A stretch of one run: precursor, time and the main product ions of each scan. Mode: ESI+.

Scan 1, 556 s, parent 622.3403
vs (above 70% of base peak): m/z 562.3148
m (10-30%): m/z 506.3123, 563.2474, 604.4813
w (below 10%): m/z 184.1015, 481.4794, 503.2220, 587.1177, 603.4722, 605.4664, 613.2480, 614.0626

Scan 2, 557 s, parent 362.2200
vs (above 70% of base peak): m/z 345.1654
m (10-30%): m/z 113.1103, 344.3571
w (below 10%): m/z 101.1384, 111.1289, 115.1304, 123.0547, 157.0530, 215.1224, 232.2743, 243.1856, 302.2559, 327.1260, 353.1141

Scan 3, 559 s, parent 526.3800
vs (above 70% of base peak): m/z 508.3742
m (10-30%): m/z 184.0453, 507.3914
w (below 10%): m/z 185.0861, 506.3849, 509.2979

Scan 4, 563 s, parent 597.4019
vs (above 70% of base peak): m/z 219.1801
m (10-30%): m/z 579.5953, 580.4006
w (below 10%): m/z 524.3173

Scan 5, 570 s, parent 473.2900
vs (above 70% of base peak): m/z 417.2192, 473.2925
s (30-70%): m/z 123.0417, 137.0571, 255.1180, 267.1200, 361.1573
m (10-30%): m/z 118.9708, 122.9239, 123.0795, 181.0836, 197.0778, 199.2086, 208.2588, 211.0958, 211.1261, 341.1565, 343.1711, 377.2880, 406.3296, 455.3481, 455.3932

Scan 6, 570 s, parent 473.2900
vs (above 70% of base peak): m/z 455.3990, 456.3891
s (30-70%): m/z 413.1924, 417.2146
m (10-30%): m/z 122.9999, 255.0331, 269.1961, 283.1578, 311.3256, 327.2452, 341.2847, 343.2376, 385.2865, 399.2913, 415.4257, 427.3441, 429.3394, 437.3398, 438.2830, 454.6918
w (below 10%): m/z 397.2904, 464.5336

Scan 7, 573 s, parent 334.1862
vs (above 70% of base peak): m/z 316.1960, 317.1409
s (30-70%): m/z 171.0481
m (10-30%): m/z 97.1355, 99.0674, 108.9760, 113.1213, 115.0484, 127.1114, 131.1092, 148.9494, 155.1709, 157.0237, 167.1389, 169.0799, 203.2468, 215.0697, 274.2937, 299.1866
w (below 10%): m/z 111.1341, 187.0814, 257.1517

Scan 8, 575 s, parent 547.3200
vs (above 70% of base peak): m/z 529.4305
s (30-70%): m/z 487.2899, 530.2767
m (10-30%): m/z 417.2304, 488.2569, 489.2929, 511.2825, 512.1926, 528.5738
w (below 10%): m/z 269.2027, 309.1888, 341.1054, 343.2544, 433.3194, 447.3318, 459.2106, 471.3456, 473.2604, 485.4278, 486.3369, 501.5919, 503.3363

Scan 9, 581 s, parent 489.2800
vs (above 70% of base peak): m/z 471.4126
s (30-70%): m/z 431.2384, 472.3283, 480.7423
m (10-30%): m/z 321.1831, 359.2471, 401.2703, 429.2830, 445.3887, 453.2802, 454.2230, 470.7418
w (below 10%): m/z 123.1007, 285.0574, 317.2135, 345.1641, 347.3522, 361.3104, 377.1062, 389.3471, 415.1384, 447.2205

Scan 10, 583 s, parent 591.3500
vs (above 70% of base peak): m/z 573.3359
s (30-70%): m/z 184.0747, 531.3405, 533.3262, 574.2891
m (10-30%): m/z 461.3596, 503.2939, 547.2832, 555.4011
w (below 10%): m/z 309.3087, 347.1837, 401.1547, 403.2959, 405.2236, 477.2789, 491.2685, 514.4664, 515.3160, 517.1928, 529.5734, 545.3851, 556.3608

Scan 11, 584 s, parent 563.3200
vs (above 70% of base peak): m/z 545.4243
s (30-70%): m/z 503.3570, 544.5613
m (10-30%): m/z 282.3199, 433.3233, 449.2757, 475.3897, 501.3725, 505.3263, 519.3264, 527.4934, 533.0988, 546.3253, 557.5985
w (below 10%): m/z 307.1497, 319.2135, 333.0504, 335.2150, 417.1949, 459.2769, 487.3712, 528.4991

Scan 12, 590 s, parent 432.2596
vs (above 70% of base peak): m/z 415.3150
s (30-70%): m/z 416.2205
m (10-30%): m/z 165.1426, 166.1524, 373.2868
w (below 10%): m/z 263.2528, 275.2470, 283.3521, 303.2636, 317.3692, 319.2300, 321.0490, 333.2019, 345.2428, 375.3416, 387.3204, 389.2672, 398.3416, 405.4266

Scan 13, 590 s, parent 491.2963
vs (above 70% of base peak): m/z 473.3550
m (10-30%): m/z 403.2681, 431.2042, 433.2686, 474.3089, 482.8246
w (below 10%): m/z 123.1531, 318.9243, 321.2555, 347.1704, 361.1929, 363.2032, 377.1747, 391.2491, 417.3681, 429.4294, 445.3770, 447.2197, 455.4164, 456.2633, 472.2762

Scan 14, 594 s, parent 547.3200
vs (above 70% of base peak): m/z 529.4310
s (30-70%): m/z 530.3223
m (10-30%): m/z 417.2284, 459.3885, 487.2931, 489.4251, 503.3411, 511.3492, 528.6973
w (below 10%): m/z 309.3372, 357.2226, 359.2327, 377.2331, 389.0555, 415.3462, 433.4898, 447.3930, 473.3586, 485.5161, 488.3279, 512.3453, 538.9307

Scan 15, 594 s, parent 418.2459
vs (above 70% of base peak): m/z 401.2804
m (10-30%): m/z 331.3066, 359.2453, 361.1407, 363.1548, 383.2983, 402.2403
w (below 10%): m/z 123.1214, 127.1649, 137.1490, 261.1634, 275.2495, 279.2206, 291.2969, 293.0945, 305.2388, 319.1875, 321.2351, 373.3148, 375.2793, 384.3141, 391.2654

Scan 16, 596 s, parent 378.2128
vs (above 70% of base peak): m/z 360.2627
s (30-70%): m/z 98.8896, 113.0890, 115.1342, 157.1523, 361.2047
m (10-30%): m/z 85.1089, 95.1309, 111.1360, 121.1329, 123.1453, 137.0901, 141.1700, 155.1708, 248.2445, 318.1396, 320.1489, 343.2019
w (below 10%): m/z 135.1111, 231.2006, 316.3495, 369.3215

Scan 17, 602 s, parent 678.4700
vs (above 70% of base peak): m/z 184.0650
m (10-30%): m/z 661.5778, 678.4645
w (below 10%): m/z 660.2509

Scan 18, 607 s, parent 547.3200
vs (above 70% of base peak): m/z 529.4152
s (30-70%): m/z 487.2294, 528.6133, 530.3909
m (10-30%): m/z 417.2401, 459.3675, 489.3114, 511.4579, 512.2925
w (below 10%): m/z 279.2473, 303.1942, 357.2417, 401.3637, 443.3589, 447.3710, 470.4094, 471.3944, 473.4144, 485.1599, 501.4301, 503.1196, 538.4609

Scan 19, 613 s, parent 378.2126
vs (above 70% of base peak): m/z 360.1635
s (30-70%): m/z 99.0433, 111.1419, 113.1134, 115.0291, 157.1191, 361.1791
m (10-30%): m/z 85.1171, 97.1277, 101.1126, 123.0883, 141.0308, 142.1436, 248.2485, 318.1407, 334.1469, 343.2700
w (below 10%): m/z 137.1574, 151.1984, 195.1105, 300.7839, 342.3025

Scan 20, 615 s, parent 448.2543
vs (above 70% of base peak): m/z 431.2570
s (30-70%): m/z 318.2231, 413.3380, 430.4318
m (10-30%): m/z 109.0446, 113.1257, 115.1160, 123.1091, 125.0293, 141.1394, 157.0191, 169.0861, 204.1276, 289.1441, 290.2014, 371.2618, 403.2478, 412.3501, 429.4416, 439.8039
w (below 10%): m/z 388.3318, 397.3189

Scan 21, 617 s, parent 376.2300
vs (above 70% of base peak): m/z 359.1622
s (30-70%): m/z 99.0694, 157.0724, 341.2925, 358.2487
m (10-30%): m/z 316.2168
w (below 10%): m/z 97.1316, 101.1409, 109.1388, 111.0326, 113.0124, 115.0638, 123.1013, 125.0773, 141.1361, 169.1484, 246.1917, 299.1890, 301.1397, 317.1300, 357.4143

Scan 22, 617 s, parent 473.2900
vs (above 70% of base peak): m/z 417.2194
s (30-70%): m/z 361.1568, 473.2837
m (10-30%): m/z 123.0421
w (below 10%): m/z 109.1012, 123.0805, 137.0579, 181.0829, 195.1005, 255.1221, 281.1356, 305.0920, 311.2959, 341.1622

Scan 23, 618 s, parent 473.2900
vs (above 70% of base peak): m/z 473.2949
s (30-70%): m/z 417.1851
m (10-30%): m/z 413.1733, 455.2679, 456.3116
w (below 10%): m/z 123.0238, 181.1179, 253.0085, 255.1774, 267.0573, 269.0635, 283.1595, 311.3239, 343.2448, 385.2213, 399.2656, 415.1962, 427.3573, 428.5104, 437.3174, 438.3190, 454.3724

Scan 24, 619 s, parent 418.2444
vs (above 70% of base peak): m/z 401.2882
m (10-30%): m/z 359.2089, 361.1663, 363.1895, 383.3062, 402.2188
w (below 10%): m/z 137.1423, 275.2383, 277.2407, 291.2529, 305.1852, 307.3138, 331.1699, 335.2162, 345.2626, 373.2915, 375.2379, 377.3273, 384.3558, 400.3525

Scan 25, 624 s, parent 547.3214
vs (above 70% of base peak): m/z 529.3914
s (30-70%): m/z 530.3009
m (10-30%): m/z 417.2299, 487.3187, 489.3819, 501.4577, 511.5275, 512.3820, 528.3577
w (below 10%): m/z 295.0695, 303.2415, 309.2661, 405.4033, 415.2401, 433.3680, 435.3333, 459.2522, 470.2135, 473.3109, 485.4912, 503.3411, 538.5463

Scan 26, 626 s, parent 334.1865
vs (above 70% of base peak): m/z 317.2832
s (30-70%): m/z 97.1274, 316.3097
m (10-30%): m/z 109.1295, 111.0390, 113.0723, 115.0472, 123.0927, 127.0913, 131.1401, 141.1050, 149.1544, 157.0907, 167.0957, 169.1541, 171.1898, 187.0833, 215.1920, 271.0920, 274.1923, 298.3495, 299.2369

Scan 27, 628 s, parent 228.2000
vs (above 70% of base peak): m/z 193.2024, 211.1867
s (30-70%): m/z 175.1985
m (10-30%): m/z 210.2095

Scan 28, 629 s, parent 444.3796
vs (above 70% of base peak): m/z 427.2257
m (10-30%): m/z 311.3111, 409.2617, 426.3499
w (below 10%): m/z 325.2816, 357.2417, 367.3253, 381.3405, 384.2686, 399.2791, 425.7064

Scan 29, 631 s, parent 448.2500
vs (above 70% of base peak): m/z 431.2524
s (30-70%): m/z 318.1986, 430.4116
m (10-30%): m/z 97.0838, 113.0379, 115.0844, 123.1326, 141.1149, 157.1255, 169.1530, 204.1331, 290.2140, 371.3830, 388.1989, 413.3195, 429.5283
w (below 10%): m/z 101.0950, 111.1374, 137.0279, 289.3158, 385.2179, 412.4776

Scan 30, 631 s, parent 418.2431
vs (above 70% of base peak): m/z 401.3492
s (30-70%): m/z 402.3535
m (10-30%): m/z 359.2176, 363.1616
w (below 10%): m/z 123.1634, 195.2354, 235.2387, 275.2030, 277.2368, 291.0790, 293.2652, 319.2673, 331.3555, 345.1836, 355.3311, 357.3987, 361.2818, 373.3403, 377.4301, 383.4544, 384.2492, 400.7018

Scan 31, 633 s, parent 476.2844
vs (above 70% of base peak): m/z 459.3854
s (30-70%): m/z 460.3653
m (10-30%): m/z 417.2500, 419.4513, 441.4370, 458.4238
w (below 10%): m/z 123.1379, 307.1622, 347.2355, 377.2614, 389.3524, 403.3165, 421.3405, 431.3542, 433.3277, 442.2688, 468.6786

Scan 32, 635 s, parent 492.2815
vs (above 70% of base peak): m/z 474.4058
s (30-70%): m/z 475.2215
m (10-30%): m/z 113.0138, 122.9759, 157.1288, 362.1763, 432.3161, 456.6691, 457.3680, 473.5704
w (below 10%): m/z 131.1308, 141.1398, 213.0649, 404.3353, 417.1897, 418.2716, 429.4060, 431.4918, 434.4354, 447.3513, 483.2278, 483.8867

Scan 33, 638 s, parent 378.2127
vs (above 70% of base peak): m/z 360.1987, 361.2509
s (30-70%): m/z 99.0859, 101.0671, 113.0113, 115.1130, 123.0363, 141.0134, 156.9520, 248.0889, 318.2419
m (10-30%): m/z 85.0782, 111.0410, 127.0639, 137.0956, 195.2229, 231.0304, 290.2366, 294.9499, 332.2724, 334.6583, 343.2552

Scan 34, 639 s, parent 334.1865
vs (above 70% of base peak): m/z 317.2940
m (10-30%): m/z 299.2665
w (below 10%): m/z 184.2047, 210.2524, 212.2525, 224.2511, 226.2610, 238.2269, 250.2325, 252.2416, 264.2328, 278.3424, 316.2691

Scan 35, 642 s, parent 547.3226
vs (above 70% of base peak): m/z 529.5020
s (30-70%): m/z 528.5912, 530.3557
m (10-30%): m/z 417.2752, 487.2922, 489.2715, 512.4771
w (below 10%): m/z 405.3930, 447.2552, 459.3210, 501.4615, 503.2951, 511.5781, 538.8590

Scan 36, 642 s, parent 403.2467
vs (above 70% of base peak): m/z 283.3010, 329.1655, 385.3000
s (30-70%): m/z 284.3446
m (10-30%): m/z 269.2328, 343.1982, 357.3182, 386.2356
w (below 10%): m/z 197.1139, 271.2136, 273.0905, 311.3004, 313.3069, 315.2832, 328.3136, 345.1637, 347.2850, 359.2409, 361.2892, 367.2711, 368.3116, 384.3135

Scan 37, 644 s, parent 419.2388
vs (above 70% of base peak): m/z 401.2848
m (10-30%): m/z 359.2266, 363.2119, 373.3393, 383.2455, 402.2149
w (below 10%): m/z 123.1337, 127.0972, 265.2740, 275.1077, 289.1310, 293.3234, 301.2324, 305.3028, 307.2512, 319.3231, 331.2721, 345.2332, 361.3950, 375.2683, 384.1688

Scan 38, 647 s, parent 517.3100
vs (above 70% of base peak): m/z 499.3555
s (30-70%): m/z 500.2458
m (10-30%): m/z 387.2571, 443.1938, 457.3112, 459.2917, 481.3137, 482.3554
w (below 10%): m/z 254.9995, 269.0799, 284.9810, 300.2650, 311.1223, 313.2600, 327.1679, 371.3883, 385.2767, 417.1037, 429.4193, 441.2262, 471.4584, 473.3665

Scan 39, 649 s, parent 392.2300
vs (above 70% of base peak): m/z 374.1808, 375.1534
s (30-70%): m/z 113.1206, 148.9706, 262.1286, 280.1238, 357.2111
m (10-30%): m/z 97.0454, 99.1058, 115.0008, 123.1081, 149.9829, 157.1150, 279.1560, 329.1311, 332.0301, 341.2260, 356.0468, 384.2704
w (below 10%): m/z 127.1140, 261.0706, 334.1880

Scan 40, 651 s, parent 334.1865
vs (above 70% of base peak): m/z 317.3063
m (10-30%): m/z 299.3127
w (below 10%): m/z 101.1260, 123.1668, 149.1167, 169.1672, 198.2008, 212.2288, 224.2308, 238.1981, 252.2093, 264.2716, 278.2055, 316.3133

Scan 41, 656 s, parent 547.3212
vs (above 70% of base peak): m/z 529.5323
s (30-70%): m/z 528.5753, 530.3798
m (10-30%): m/z 417.2790, 459.2794, 487.2476, 489.2783, 511.3230, 512.2578
w (below 10%): m/z 253.0851, 255.2451, 263.2424, 389.3990, 415.4088, 433.3499, 473.3170, 484.3101, 501.4456, 503.2964, 538.7348

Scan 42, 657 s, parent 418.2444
vs (above 70% of base peak): m/z 401.2930
s (30-70%): m/z 402.2074
m (10-30%): m/z 359.0648, 361.2995, 363.1724, 383.2151
w (below 10%): m/z 151.1355, 195.1856, 213.2390, 263.0786, 275.3057, 293.1837, 313.2363, 317.3513, 319.2459, 321.2322, 331.3311, 345.3215, 357.2439, 373.3819, 375.2983, 410.7762

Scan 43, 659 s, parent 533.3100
vs (above 70% of base peak): m/z 515.4236
s (30-70%): m/z 497.4752
m (10-30%): m/z 403.2684, 445.3766, 473.3606, 475.2620, 516.2731, 524.8164
w (below 10%): m/z 255.1570, 343.2481, 419.3315, 433.2403, 457.4471, 471.3849, 487.4518, 488.9409, 498.3845, 514.6043, 522.0073

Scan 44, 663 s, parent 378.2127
vs (above 70% of base peak): m/z 360.3807
s (30-70%): m/z 113.1402, 115.0938, 157.1514, 318.3300, 361.2841
m (10-30%): m/z 85.0999, 95.1154, 111.1325, 127.1057, 137.1564, 139.1206, 141.1176, 155.1845, 171.1029, 231.0206, 248.1517, 311.3138, 332.3624, 336.1938, 343.3098, 359.3760

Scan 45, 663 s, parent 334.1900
vs (above 70% of base peak): m/z 317.3299
m (10-30%): m/z 299.3590, 316.2665
w (below 10%): m/z 97.1362, 99.1245, 101.1131, 115.1038, 123.1479, 149.1074, 169.1713, 198.2341, 212.2145, 224.2473, 226.2820, 236.2596, 238.2531, 264.2208

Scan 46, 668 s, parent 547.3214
vs (above 70% of base peak): m/z 529.4922
s (30-70%): m/z 528.5804, 530.3516
m (10-30%): m/z 417.2623, 487.2034, 489.2791, 511.4862, 512.3948
w (below 10%): m/z 343.4267, 373.2490, 459.2283, 470.2946, 471.3180, 473.4539, 501.4596, 503.2975, 538.3942

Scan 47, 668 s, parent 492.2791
vs (above 70% of base peak): m/z 474.4159
s (30-70%): m/z 475.2779
m (10-30%): m/z 111.0927, 123.1036, 157.0555, 362.3155, 432.3014, 434.3130, 456.3973, 457.2065, 483.9741
w (below 10%): m/z 113.0553, 115.1005, 137.0688, 248.2470, 361.4298, 404.4107, 415.3151, 418.3875, 439.3367, 445.8896, 483.2340

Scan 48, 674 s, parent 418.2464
vs (above 70% of base peak): m/z 359.4114, 401.2974
m (10-30%): m/z 331.2471, 363.2042, 383.1503, 402.1731
w (below 10%): m/z 123.1052, 191.2175, 195.1938, 275.1262, 279.2733, 293.1302, 305.1877, 319.1270, 357.1907, 361.2507, 373.2340, 375.2661, 377.3374, 384.2980, 391.3450, 400.4672

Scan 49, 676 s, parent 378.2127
vs (above 70% of base peak): m/z 360.2899, 361.2391
s (30-70%): m/z 99.1064, 123.1391, 157.1887, 248.2234
m (10-30%): m/z 95.1126, 101.1272, 111.1342, 113.0944, 137.1432, 141.0962, 142.0704, 170.9160, 264.3290, 290.1866, 318.1631, 320.0309, 327.2198, 342.2210, 343.0915
w (below 10%): m/z 214.2605

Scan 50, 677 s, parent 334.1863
vs (above 70% of base peak): m/z 317.2296
m (10-30%): m/z 101.0485, 115.0731, 123.1209, 169.1887, 171.0660, 215.1002, 299.2434, 316.2122
w (below 10%): m/z 97.0597, 99.0951, 109.0355, 111.1464, 113.1509, 137.1568, 148.9925, 157.0729, 210.2599, 238.2854, 264.2919, 274.1660, 278.3015

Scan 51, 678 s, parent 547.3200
vs (above 70% of base peak): m/z 529.5173
s (30-70%): m/z 528.6482, 530.3743
m (10-30%): m/z 417.2818, 459.3547, 487.3194, 489.3551
w (below 10%): m/z 269.2153, 295.2162, 341.2657, 343.1826, 445.5126, 471.4133, 485.4302, 486.4175, 488.3387, 501.4084, 503.4260, 510.5754, 511.4253, 512.4101, 515.4252

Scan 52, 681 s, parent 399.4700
vs (above 70% of base peak): m/z 199.0732
s (30-70%): m/z 299.1621
m (10-30%): m/z 143.0105
w (below 10%): m/z 98.9842, 101.0960, 123.0416, 195.0992, 209.0780, 213.0553, 267.1204, 311.1464, 381.3144

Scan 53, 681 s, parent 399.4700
vs (above 70% of base peak): m/z 299.1571
m (10-30%): m/z 199.0865, 381.2728
w (below 10%): m/z 311.2336, 353.2777

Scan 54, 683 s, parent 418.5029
vs (above 70% of base peak): m/z 359.4255, 401.2576
s (30-70%): m/z 376.3951, 377.4146, 400.4372
m (10-30%): m/z 157.1629, 341.2596, 383.2235
w (below 10%): m/z 99.1240, 111.1057, 123.0757, 169.1043, 277.2511, 283.0864, 305.2035, 329.1853, 331.3401, 357.4032, 361.1098, 367.2190, 373.3802, 375.3861

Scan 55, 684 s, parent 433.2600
vs (above 70% of base peak): m/z 415.2838
s (30-70%): m/z 416.2337
m (10-30%): m/z 320.8936, 373.2132, 397.3892
w (below 10%): m/z 113.0871, 303.2711, 307.2823, 312.2992, 313.3146, 319.3093, 322.9939, 333.2083, 345.2375, 356.2140, 359.3402, 375.2808, 387.3637, 389.2813, 392.3915, 398.2635, 405.4493

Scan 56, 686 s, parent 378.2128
vs (above 70% of base peak): m/z 360.2743, 361.2228
s (30-70%): m/z 99.0761, 113.0087, 115.0662, 123.1184, 157.1062, 248.2076
m (10-30%): m/z 97.1094, 101.0811, 111.1007, 131.1301, 137.1805, 139.0302, 141.0373, 250.1579, 318.2887, 334.2397, 342.3338, 343.2803, 350.3298
w (below 10%): m/z 229.0617

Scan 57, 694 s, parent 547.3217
vs (above 70% of base peak): m/z 529.4397
s (30-70%): m/z 528.6083, 530.3411
m (10-30%): m/z 417.2497, 487.3620, 489.3437, 511.4198
w (below 10%): m/z 341.2055, 343.2596, 357.2362, 415.2126, 433.4478, 434.4975, 447.2839, 459.3064, 473.2778, 486.3855, 501.4513, 503.2501, 510.7588, 512.3532, 538.3519

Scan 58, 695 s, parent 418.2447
vs (above 70% of base peak): m/z 360.8395

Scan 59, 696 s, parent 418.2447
vs (above 70% of base peak): m/z 401.3022
s (30-70%): m/z 402.1962
m (10-30%): m/z 195.1996, 275.1782, 331.3172, 359.3789, 361.3994, 363.2253, 384.3193
w (below 10%): m/z 99.1241, 133.1408, 205.2231, 261.2605, 265.2698, 289.2824, 305.2192, 319.2332, 321.0504, 357.3494, 373.3954, 383.3175, 391.4537

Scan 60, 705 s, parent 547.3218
vs (above 70% of base peak): m/z 529.5538
m (10-30%): m/z 417.2812, 459.4218, 487.2976, 489.3365, 511.5305, 528.7018, 530.4067
w (below 10%): m/z 447.4818, 501.4003, 503.4417, 512.5091, 513.3906, 534.5657, 538.6740

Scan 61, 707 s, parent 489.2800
vs (above 70% of base peak): m/z 317.1065, 335.1168
m (10-30%): m/z 204.9811, 222.9913, 377.1283, 471.4196
w (below 10%): m/z 97.0644, 123.0802, 133.0859, 265.0019, 353.1271

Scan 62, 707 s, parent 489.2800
vs (above 70% of base peak): m/z 377.0832, 471.3708
s (30-70%): m/z 317.1023, 472.3355, 480.7771
m (10-30%): m/z 335.1845, 401.2458, 429.2959, 431.3310, 453.4031, 470.6982
w (below 10%): m/z 181.0892, 209.1376, 265.1650, 359.0536, 375.2256, 385.2634, 391.1622, 415.1643, 443.4068, 445.3128, 454.3730

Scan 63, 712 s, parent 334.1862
vs (above 70% of base peak): m/z 316.2537, 317.2049
m (10-30%): m/z 99.0495, 101.0761, 109.0839, 113.0625, 115.1116, 123.0773, 167.1381, 169.0440, 171.1472, 299.0749
w (below 10%): m/z 131.0906, 141.1882, 149.1762, 157.1777, 202.1584, 204.1380, 215.2480, 246.2497, 270.8759, 274.1317

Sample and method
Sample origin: Homo sapiens
Mass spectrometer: LTQ Velos ETD
Sample: material: blood plasma; clinical group: undiagnosed disease network participant (proband or relative); method: LC-MS/MS lipidomics positive mode
Project: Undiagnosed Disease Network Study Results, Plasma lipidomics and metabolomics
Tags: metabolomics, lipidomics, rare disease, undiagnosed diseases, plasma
